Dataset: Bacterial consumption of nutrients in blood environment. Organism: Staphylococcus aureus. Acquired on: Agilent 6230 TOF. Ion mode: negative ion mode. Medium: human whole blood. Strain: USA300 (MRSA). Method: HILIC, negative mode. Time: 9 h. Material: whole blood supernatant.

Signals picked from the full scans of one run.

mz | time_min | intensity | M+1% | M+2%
608.317 | 5.83 | 2.1e4 | 32 | -
880.266 | 5.83 | 1.3e4 | 40 | -
1016.238 | 5.83 | 1.3e4 | 45 | -
1152.213 | 5.83 | 1.2e4 | 44 | -
1108.509 | 5.83 | 7.7e3 | 34 | -
212.966 | 5.83 | 6.4e3 | - | -
385.937 | 5.87 | 1.4e4 | - | -
1035.818 | 5.87 | 7.9e3 | - | -
691.381 | 5.90 | 1.1e4 | - | -
1161.783 | 5.90 | 8.6e3 | - | -
623.412 | 5.90 | 8.4e3 | - | -
847.846 | 5.92 | 7.7e3 | - | -
677.880 | 5.93 | 6.5e3 | - | -
1099.806 | 5.93 | 6.2e3 | - | -
1031.317 | 5.95 | 1.0e4 | - | -
861.849 | 5.97 | 1.2e4 | - | -
317.950 | 5.97 | 1.0e4 | - | -
813.853 | 5.97 | 7.6e3 | - | -
362.940 | 5.97 | 6.3e3 | - | -
1030.814 | 6.00 | 2.5e4 | - | -
622.890 | 6.02 | 2.9e4 | - | -
1166.789 | 6.02 | 2.1e4 | 30 | -
1167.291 | 6.02 | 8.6e3 | 73 | -
1155.463 | 6.02 | 8.0e3 | - | -
685.864 | 6.02 | 7.9e3 | - | -
1110.136 | 6.02 | 7.2e3 | - | -
929.837 | 6.03 | 1.2e4 | - | -
861.348 | 6.03 | 1.1e4 | - | -
997.322 | 6.03 | 1.1e4 | - | -
753.852 | 6.03 | 7.9e3 | - | -
983.821 | 6.03 | 7.7e3 | - | -
949.828 | 6.03 | 7.5e3 | - | -
726.877 | 6.03 | 6.2e3 | - | -
521.912 | 6.05 | 1.7e4 | - | -
1021.613 | 6.05 | 9.0e3 | - | -
745.866 | 6.05 | 7.5e3 | - | -
1035.807 | 6.05 | 7.3e3 | - | -
386.939 | 6.05 | 5.8e3 | - | -
894.839 | 6.07 | 2.9e4 | - | -
794.865 | 6.07 | 6.0e3 | - | -
1133.295 | 6.10 | 9.2e3 | - | -
962.826 | 6.12 | 2.6e4 | - | -
991.808 | 6.12 | 8.7e3 | - | -
719.858 | 6.12 | 7.8e3 | - | -
881.841 | 6.12 | 7.6e3 | - | -
1187.783 | 6.12 | 7.3e3 | 66 | -
1119.786 | 6.13 | 8.1e3 | - | -
915.834 | 6.13 | 7.8e3 | - | -
1099.304 | 6.15 | 9.7e3 | - | -
111.861 | 6.15 | 7.1e3 | - | -
182.984 | 6.15 | 6.9e3 | - | -
963.330 | 6.17 | 1.1e4 | - | -
997.824 | 6.17 | 1.0e4 | - | -
855.833 | 6.17 | 8.6e3 | - | -
1042.148 | 6.17 | 6.5e3 | - | -
793.361 | 6.18 | 1.2e4 | - | -
759.368 | 6.18 | 1.1e4 | 52 | -
725.374 | 6.18 | 1.1e4 | - | -
889.826 | 6.20 | 8.4e3 | 50 | -
779.859 | 6.20 | 7.8e3 | - | -
1066.922 | 6.20 | 6.0e3 | - | -
787.845 | 6.22 | 8.8e3 | - | -
826.852 | 6.23 | 3.1e4 | - | -
1085.803 | 6.23 | 7.7e3 | - | -
895.842 | 6.23 | 6.5e3 | - | -
791.488 | 6.25 | 2.7e4 | 50 | 18
1059.795 | 6.25 | 8.0e3 | 56 | -
713.472 | 6.27 | 1.8e4 | 46 | 46
590.901 | 6.27 | 8.0e3 | - | -
711.873 | 6.28 | 6.8e3 | - | -
248.038 | 6.28 | 5.9e3 | - | -
657.387 | 6.30 | 1.1e4 | - | -
1093.790 | 6.35 | 8.9e3 | - | -
821.839 | 6.35 | 8.7e3 | - | -
133.923 | 6.35 | 6.9e3 | - | -
963.829 | 6.35 | 6.8e3 | - | -
812.278 | 6.37 | 1.1e4 | 38 | -
948.252 | 6.37 | 9.4e3 | - | -
1016.238 | 6.37 | 9.3e3 | 35 | -
1152.210 | 6.37 | 9.2e3 | 46 | -
1037.993 | 6.37 | 8.1e3 | - | -
134.865 | 6.37 | 6.0e3 | - | -
212.963 | 6.38 | 6.6e3 | - | -
540.329 | 6.40 | 2.1e4 | 33 | -
608.316 | 6.40 | 1.6e4 | - | -
880.266 | 6.40 | 1.0e4 | 39 | -
404.267 | 6.40 | 6.1e3 | - | -
676.304 | 6.42 | 1.3e4 | 45 | -
744.292 | 6.42 | 1.2e4 | - | -
1084.221 | 6.43 | 8.6e3 | - | -
1017.815 | 6.43 | 7.6e3 | - | -
651.871 | 6.47 | 7.9e3 | - | -
1051.808 | 6.47 | 7.3e3 | - | -
1153.790 | 6.48 | 7.5e3 | - | -
1025.802 | 6.50 | 9.0e3 | 60 | -
1066.903 | 6.50 | 6.2e3 | - | -
218.942 | 6.52 | 1.2e4 | - | -
923.821 | 6.52 | 8.1e3 | - | -
562.897 | 6.52 | 6.1e3 | - | -
1195.771 | 6.53 | 7.8e3 | 62 | -
617.877 | 6.53 | 6.8e3 | - | -
1065.919 | 6.55 | 1.9e4 | 37 | 18
1160.799 | 6.57 | 6.3e3 | - | -
957.815 | 6.60 | 9.2e3 | 49 | -
1127.782 | 6.60 | 8.2e3 | - | -
834.844 | 6.62 | 2.0e4 | - | -
1106.792 | 6.65 | 1.5e4 | - | -
1174.780 | 6.65 | 1.3e4 | 53 | -
1037.995 | 6.65 | 7.6e3 | - | -
999.797 | 6.67 | 6.6e3 | - | -
1067.785 | 6.67 | 6.5e3 | 68 | -
699.367 | 6.67 | 6.3e3 | 76 | -
835.345 | 6.67 | 5.9e3 | 90 | -
766.856 | 6.68 | 2.0e4 | 26 | -
970.817 | 6.68 | 1.6e4 | 34 | -
902.831 | 6.68 | 1.6e4 | - | -
1038.803 | 6.68 | 1.4e4 | - | -
1004.806 | 6.68 | 1.2e4 | - | -
1072.794 | 6.68 | 1.2e4 | 36 | -
1140.781 | 6.68 | 1.1e4 | 40 | -
218.938 | 6.68 | 1.0e4 | - | -
238.930 | 6.68 | 7.2e3 | - | -
801.353 | 6.68 | 6.2e3 | - | -
630.882 | 6.70 | 1.9e4 | - | -
1101.778 | 6.70 | 6.3e3 | 54 | -
903.333 | 6.70 | 6.0e3 | - | -
698.869 | 6.73 | 2.2e4 | - | -
104.956 | 6.73 | 5.8e3 | - | -
936.819 | 6.75 | 1.2e4 | 38 | -
100.966 | 6.75 | 6.9e3 | - | -
965.806 | 6.75 | 6.3e3 | - | -
937.325 | 6.75 | 5.8e3 | 80 | -
596.884 | 6.77 | 6.9e3 | - | -
1038.013 | 6.77 | 6.3e3 | - | -
1135.772 | 6.77 | 6.2e3 | 80 | -
596.878 | 6.78 | 7.9e3 | - | -
944.807 | 6.80 | 2.1e4 | 33 | -
664.870 | 6.80 | 1.8e4 | 24 | -
1148.769 | 6.80 | 1.5e4 | - | -
800.843 | 6.80 | 1.5e4 | - | -
868.832 | 6.80 | 1.4e4 | - | -
1080.782 | 6.80 | 1.4e4 | 39 | 23
111.858 | 6.82 | 7.4e3 | - | -
1089.774 | 6.82 | 6.2e3 | - | -
732.857 | 6.83 | 1.6e4 | - | -
469.906 | 6.83 | 6.0e3 | - | -
876.820 | 6.85 | 2.9e4 | - | -
918.803 | 6.85 | 1.2e4 | - | -
978.797 | 6.85 | 1.0e4 | 44 | -
741.851 | 6.85 | 9.5e3 | 70 | -
1182.759 | 6.85 | 9.4e3 | - | -
1046.784 | 6.85 | 9.2e3 | - | -
1156.754 | 6.85 | 7.5e3 | - | -
1012.795 | 6.87 | 1.8e4 | - | -
1190.751 | 6.87 | 9.2e3 | 54 | -
1022.118 | 6.87 | 6.7e3 | - | -
791.488 | 6.90 | 2.9e4 | 44 | 17
842.820 | 6.90 | 1.2e4 | 40 | -
1122.763 | 6.90 | 1.1e4 | 53 | -
1114.774 | 6.90 | 9.4e3 | - | -
1020.785 | 6.90 | 7.1e3 | - | -
1109.763 | 6.90 | 5.8e3 | 66 | -
713.472 | 6.92 | 1.1e4 | 49 | 49
986.789 | 6.92 | 1.1e4 | - | -
1054.776 | 6.92 | 1.0e4 | - | -
910.810 | 6.93 | 1.2e4 | - | -
1020.777 | 6.93 | 7.5e3 | - | -
774.835 | 6.95 | 1.3e4 | 36 | -
877.824 | 6.95 | 7.5e3 | 48 | -
1088.767 | 6.97 | 8.6e3 | - | -
606.871 | 6.97 | 7.1e3 | - | -
638.861 | 6.98 | 9.7e3 | - | -
816.817 | 7.02 | 1.1e4 | 35 | -
1164.742 | 7.02 | 1.1e4 | 51 | -
537.890 | 7.05 | 7.5e3 | - | -
706.849 | 7.07 | 1.3e4 | 34 | -
1096.755 | 7.07 | 1.2e4 | - | -
884.804 | 7.07 | 1.1e4 | 41 | -
605.876 | 7.07 | 9.6e3 | - | -
673.863 | 7.07 | 9.5e3 | - | -
952.792 | 7.07 | 9.2e3 | - | -
622.873 | 7.07 | 6.7e3 | - | -
674.858 | 7.08 | 6.8e3 | - | -
111.852 | 7.08 | 6.7e3 | - | -
646.855 | 7.10 | 1.4e4 | - | -
850.816 | 7.10 | 1.3e4 | 37 | -
960.780 | 7.12 | 1.6e4 | - | -
782.829 | 7.12 | 1.3e4 | - | -
1062.749 | 7.12 | 7.8e3 | - | -
1023.752 | 7.15 | 6.5e3 | - | -
714.842 | 7.18 | 1.5e4 | - | -
1028.767 | 7.18 | 1.3e4 | 48 | -
926.770 | 7.18 | 8.6e3 | - | -
1130.743 | 7.18 | 8.1e3 | - | -
961.784 | 7.18 | 6.6e3 | - | -
995.776 | 7.18 | 6.4e3 | - | -
303.000 | 7.20 | 7.0e3 | - | -
1104.737 | 7.20 | 6.6e3 | - | -
280.906 | 7.22 | 6.5e3 | - | -
538.884 | 7.23 | 7.3e3 | - | -
